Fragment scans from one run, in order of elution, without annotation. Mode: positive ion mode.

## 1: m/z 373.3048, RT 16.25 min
127.068 9
129.026 17
153.166 12
172.149 16
187.095 99
188.137 10
189.076 12
190.068 18
201.097 6
205.132 9
216.176 23
220.072 25
227.091 44
241.041 6
247.114 27
260.243 14
265.933 12
285.124 7
313.315 39
317.094 27
327.133 17
328.225 63
331.237 7
338.346 12
341.262 32
355.245 100
356.209 22
356.972 97

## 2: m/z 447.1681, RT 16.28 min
141.050 3
159.062 4
177.063 5
193.043 2
215.087 11
223.015 13
241.012 7
258.998 22
271.159 11
279.087 24
289.232 4
335.081 65
391.117 100
392.085 3
429.360 5
431.156 2

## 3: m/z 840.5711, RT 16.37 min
207.992 9
354.317 3
490.329 3
633.661 8
655.628 100
699.616 3
742.699 11
753.771 8
755.107 4
779.499 3
781.503 3
822.456 3

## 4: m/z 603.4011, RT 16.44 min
149.036 2
191.072 3
254.870 2
265.143 8
319.264 4
321.338 3
388.050 2
414.395 2
439.279 2
503.319 6
516.096 2
518.165 7
529.689 5
535.643 2
540.321 5
542.239 10
544.778 7
545.402 100
547.714 2
560.471 8
567.346 2
577.254 3
585.507 26
586.340 4
594.552 5
603.401 61

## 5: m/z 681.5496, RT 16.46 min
172.168 18
195.068 14
198.197 12
210.157 14
212.165 20
259.229 20
276.284 34
277.135 20
278.189 29
282.168 83
294.224 100
296.295 13
328.243 12
352.154 40
353.264 22
416.354 17
449.436 20
467.470 12
470.479 14
487.472 38
505.519 21
525.487 14
581.486 34
587.562 11
605.572 29
623.478 61
663.355 19
664.426 12

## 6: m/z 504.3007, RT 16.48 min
361.322 7
362.412 4
363.256 26
459.387 3
461.235 3
484.310 2
486.286 100
487.322 74

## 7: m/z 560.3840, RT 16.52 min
209.095 3
449.220 2
474.704 5
475.404 3
485.083 3
487.385 4
497.369 24
498.342 3
499.217 5
500.296 3
502.336 100
503.938 3
515.423 9
517.272 8
524.395 3
525.442 4
542.644 21
543.449 37
551.663 3

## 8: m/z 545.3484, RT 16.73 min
179.027 6
184.087 17
185.035 13
186.979 6
220.976 16
315.292 5
360.167 6
418.785 7
441.260 9
447.281 11
459.270 14
460.132 6
460.871 15
462.440 6
473.396 5
482.376 12
485.268 100
486.714 10
487.585 7
490.189 5
500.383 9
501.570 10
509.224 6
510.320 8
513.285 18
514.204 5
527.237 95
528.115 30

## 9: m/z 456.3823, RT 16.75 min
157.102 3
184.097 7
208.167 5
218.248 7
220.087 6
233.128 12
235.210 11
271.967 4
280.939 4
288.272 4
297.252 5
318.165 4
324.023 4
325.197 5
336.003 4
342.254 5
353.181 9
380.336 3
384.176 5
393.430 15
396.257 9
398.147 24
400.364 13
411.358 22
413.164 12
428.386 5
438.307 100
439.200 29

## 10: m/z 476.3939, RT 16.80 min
265.147 2
340.329 3
341.172 3
413.249 100
413.930 4
418.062 2
431.311 79
458.291 6
459.307 9

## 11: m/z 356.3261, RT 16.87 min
126.169 16
128.954 62
132.011 22
170.096 23
171.047 17
184.891 15
194.183 15
206.072 100
218.188 20
274.134 61
286.011 52
340.181 84
340.260 20

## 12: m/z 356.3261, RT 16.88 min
121.067 7
125.150 11
138.036 7
183.995 11
212.095 11
213.056 7
215.112 9
225.162 8
226.181 16
234.036 8
256.121 10
266.909 8
267.903 19
270.294 16
277.323 8
293.079 14
295.110 19
296.084 13
297.277 15
300.240 14
310.103 13
311.154 62
314.284 14
338.218 100
339.219 37
341.144 25
347.214 17
353.275 14

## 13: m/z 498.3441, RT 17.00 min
104.107 6
184.073 100
185.077 41
186.077 32
480.334 3
498.343 3

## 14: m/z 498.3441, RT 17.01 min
183.992 70
184.969 35
185.989 25
478.308 4
480.313 100
481.191 3

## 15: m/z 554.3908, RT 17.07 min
283.938 2
327.173 3
380.224 4
413.222 67
463.226 3
491.382 4
496.306 100
509.371 22
511.334 3
536.306 5
537.396 8

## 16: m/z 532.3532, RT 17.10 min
319.109 4
375.171 100
431.234 77
487.297 28
532.354 5

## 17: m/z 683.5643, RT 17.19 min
162.953 14
175.105 14
198.136 33
210.121 26
228.159 13
230.193 48
256.295 19
279.316 19
280.190 83
294.252 78
296.250 29
354.193 49
498.413 14
507.586 17
518.458 14
563.646 19
580.206 26
585.550 22
598.246 25
607.607 75
609.737 21
618.450 14
621.188 14
625.514 100
637.317 14
638.427 13
652.843 23
665.604 45

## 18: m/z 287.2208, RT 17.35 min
176.985 100
178.111 3
213.024 2
227.108 2
231.187 2
241.136 5
243.299 2
245.088 3
259.275 3
269.272 13

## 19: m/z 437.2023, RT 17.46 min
98.984 23
106.861 1
124.937 3
128.953 2
154.063 1
195.031 1
210.950 1
212.947 1
272.241 1
275.696 1
309.936 1
411.224 1
437.203 100

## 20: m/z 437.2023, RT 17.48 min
211.012 1
232.975 2
251.115 2
283.285 1
304.939 1
307.370 2
308.212 5
309.239 2
311.129 1
322.911 30
323.987 1
324.927 44
327.020 7
330.041 2
338.277 1
352.240 2
364.360 1
365.345 2
377.171 2
378.173 2
390.379 2
392.410 13
402.395 3
411.480 1
419.404 26
420.374 5
428.355 3
437.197 100

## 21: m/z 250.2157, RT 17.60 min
153.070 1
164.921 1
223.976 1
232.076 1
233.036 1
241.987 3
250.216 100

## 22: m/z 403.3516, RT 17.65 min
91.948 5
106.899 5
115.855 6
135.127 5
234.136 6
251.734 6
283.263 23
284.266 100

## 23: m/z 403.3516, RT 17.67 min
136.976 3
153.183 2
197.073 3
235.199 4
241.031 3
252.012 2
255.097 3
283.142 27
284.224 100
284.928 7
289.213 3
301.246 5
311.108 2
321.151 3
329.121 46
340.327 6
343.198 5
344.952 6
355.160 3
358.180 50
358.799 5
361.284 7
367.232 7
371.269 2
385.269 42
386.250 12

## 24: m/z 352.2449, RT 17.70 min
151.023 7
164.124 14
165.030 100
166.062 11
179.140 11
180.125 5
191.219 12
193.046 38
194.104 85
207.136 43
209.189 9
210.065 85
260.163 17
267.861 4
270.306 12
274.173 13
291.880 8
294.206 17
306.213 46
310.223 12
323.965 9
334.272 16
335.354 48
350.175 16

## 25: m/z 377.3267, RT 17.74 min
93.119 5
107.135 6
111.054 9
126.097 5
127.036 6
135.038 18
136.059 14
136.993 5
142.100 5
153.090 5
155.075 11
155.977 5
171.140 8
172.014 27
173.167 17
174.098 16
188.077 20
189.076 34
190.064 39
195.186 16
218.175 12
219.129 8
233.048 9
279.182 8
317.122 5
321.082 11
359.249 100
360.279 16

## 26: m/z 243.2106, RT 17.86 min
95.100 26
109.125 6
120.992 33
123.146 10
131.099 28
133.088 13
135.147 18
135.978 17
145.056 23
147.069 50
148.937 17
159.178 21
161.062 50
163.120 21
169.135 4
173.137 100
177.128 11
187.146 95
189.117 9
201.107 52
215.213 89

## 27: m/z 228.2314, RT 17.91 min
86.083 2
88.078 21
97.097 8
100.057 8
102.104 26
113.113 2
114.001 6
121.075 7
125.110 2
130.068 5
144.042 8
152.990 2
157.184 1
172.108 18
175.197 3
185.006 5
193.117 7
210.173 5
210.988 1
228.227 100

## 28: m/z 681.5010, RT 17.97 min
184.070 53
195.092 13
241.177 27
259.308 14
275.303 15
276.348 14
282.170 27
294.311 58
310.280 14
352.287 17
365.382 15
370.308 18
496.606 24
519.477 100
524.668 20
527.125 14
540.412 56
552.185 18
561.662 14
583.486 15
605.569 51
618.545 15
621.492 17
623.577 84
637.386 14
649.421 25
663.514 70
664.479 44

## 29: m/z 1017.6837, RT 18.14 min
104.107 19
184.073 100
478.329 5
496.340 25
522.355 6

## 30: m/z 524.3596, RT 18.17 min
104.107 5
125.000 2
184.073 100
185.077 36
186.077 25

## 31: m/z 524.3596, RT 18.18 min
183.991 72
184.993 32
186.024 20
504.377 5
506.334 100

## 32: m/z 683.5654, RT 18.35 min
172.080 19
186.097 8
198.119 33
210.100 17
212.067 10
228.138 11
230.134 14
256.188 35
263.248 11
269.192 10
276.238 15
277.227 10
278.197 9
280.164 45
286.190 11
292.201 16
294.134 100
295.940 25
354.354 31
369.313 9
386.261 17
498.395 17
542.388 9
607.529 25
624.844 15
625.516 83
633.441 57
665.408 18

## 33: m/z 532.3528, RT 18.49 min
431.187 22
487.267 100

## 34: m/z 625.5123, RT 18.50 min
93.068 5
104.107 15
128.953 8
173.125 4
184.073 100
185.076 17
203.008 11
233.193 4
233.230 5
262.079 5
326.815 4
393.992 4
414.384 5
478.432 5
574.913 4

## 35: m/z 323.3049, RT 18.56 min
114.106 2
208.054 2
208.991 4
210.943 3
233.157 2
243.148 3
259.288 4
261.298 6
262.299 2
265.218 3
277.330 3
278.237 100
305.271 24

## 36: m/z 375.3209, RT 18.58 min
104.138 5
107.049 16
111.078 5
125.071 19
135.028 16
142.101 20
152.070 5
153.084 10
155.138 31
170.167 4
171.113 17
172.089 100
173.141 17
188.047 86
216.154 37
217.173 36
233.125 8
249.157 4
284.221 9
315.317 6
317.197 4
319.090 85
319.855 7
330.164 9
331.084 5
345.195 4
357.230 14
358.391 4

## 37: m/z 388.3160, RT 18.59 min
146.145 8
163.110 21
179.074 7
185.098 15
225.107 7
253.186 8
259.174 6
260.053 6
262.136 19
272.075 9
276.246 7
285.200 11
300.282 20
302.943 24
305.075 6
307.172 8
314.258 10
320.381 7
325.186 5
328.074 20
331.964 23
338.269 5
342.251 7
343.137 95
360.433 22
370.194 100
371.271 77
372.233 9

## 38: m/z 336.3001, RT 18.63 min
141.134 51
155.115 36
166.090 11
191.051 7
204.175 18
208.137 20
213.020 6
222.231 18
232.113 16
251.001 26
273.125 21
290.258 26
294.193 22
301.218 42
313.303 17
318.263 100
319.189 74
319.958 26

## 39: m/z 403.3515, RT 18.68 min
95.086 3
155.141 2
283.263 30
284.266 100

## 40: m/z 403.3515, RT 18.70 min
135.026 2
171.098 2
249.787 3
268.260 2
269.230 3
271.324 3
284.227 100
285.808 2
291.218 3
303.147 4
329.246 15
343.072 2
358.324 6
359.409 5
361.311 3
371.240 5
375.388 3
385.254 46
386.299 5
386.934 4

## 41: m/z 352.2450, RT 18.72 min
142.007 3
165.122 30
173.969 4
180.013 8
193.165 10
194.086 8
195.172 7
210.217 14
215.171 4
222.169 15
270.228 7
282.237 30
289.199 5
306.181 7
307.137 10
310.342 23
334.373 100
335.316 80

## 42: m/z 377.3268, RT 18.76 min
127.097 4
171.924 2
177.179 6
195.103 11
195.865 3
204.039 3
206.214 2
208.113 3
217.159 2
233.125 9
235.195 3
238.286 10
239.187 2
271.254 4
292.174 5
294.289 6
294.927 5
315.371 4
317.273 2
319.303 2
320.211 4
321.004 4
321.713 2
359.298 100
360.282 19
374.196 3

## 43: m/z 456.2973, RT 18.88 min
116.112 2
129.061 2
140.150 2
155.011 5
184.073 8
282.282 3
313.273 35
314.276 26
315.279 100

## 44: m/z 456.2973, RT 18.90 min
271.155 4
313.252 6
314.316 3
315.354 16
393.266 4
395.295 3
411.286 12
436.377 5
437.524 3
438.298 100
439.260 2

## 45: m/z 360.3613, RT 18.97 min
111.075 1
119.117 18
120.143 2
189.099 1
240.206 22
241.206 7
257.291 1
297.200 1
325.119 1
343.173 1
360.359 100

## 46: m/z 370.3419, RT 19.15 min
106.086 6
116.968 21
118.984 2
192.898 3
195.036 100
268.949 7
285.008 3
310.996 7
328.081 12
329.005 3

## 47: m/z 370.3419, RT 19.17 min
148.095 18
165.174 18
169.011 16
180.042 10
189.080 9
195.099 19
203.203 6
228.923 11
233.226 38
260.248 18
273.133 9
275.301 11
281.084 6
282.129 14
285.349 14
288.014 20
300.182 36
307.358 10
309.172 16
310.372 7
324.940 98
328.209 40
329.006 54
338.274 7
352.266 100
353.136 32
354.367 14
360.680 15

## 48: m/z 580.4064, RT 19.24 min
183.956 15
364.250 5
439.321 26
498.292 4
522.363 100
524.349 4
562.471 7
563.430 3

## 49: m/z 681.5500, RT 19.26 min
184.177 4
220.932 5
256.245 4
280.274 7
292.247 35
294.233 2
296.223 2
310.214 5
328.130 6
341.164 3
344.306 4
438.488 2
463.492 6
514.297 5
532.377 3
540.434 4
561.698 5
581.301 2
583.583 4
596.364 6
605.575 4
621.488 4
622.423 5
623.528 100
637.886 3
645.364 3
663.367 11
664.348 6

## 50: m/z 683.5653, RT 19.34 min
172.090 18
193.088 5
198.080 19
210.122 10
210.994 5
212.070 5
228.131 9
256.109 13
259.156 8
263.201 8
269.215 7
276.136 11
277.170 8
280.164 42
286.188 14
292.186 10
294.187 55
296.279 18
312.225 5
316.046 8
328.344 6
354.339 18
369.329 7
386.303 22
607.573 20
624.601 12
625.499 100
665.327 9

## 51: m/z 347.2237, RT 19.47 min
142.115 2
144.168 3
170.036 11
206.017 33
208.194 3
264.131 45
330.171 100

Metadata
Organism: Mus musculus
Acquired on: LTQ Orbitrap Velos
Method: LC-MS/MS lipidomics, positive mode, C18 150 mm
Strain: C57BL/6J
Material: brain cortex
Extract: MPLEx chloroform/methanol, lipid phase
Treatment: West Nile virus E218A mutant
Time: 4 days
Dataset: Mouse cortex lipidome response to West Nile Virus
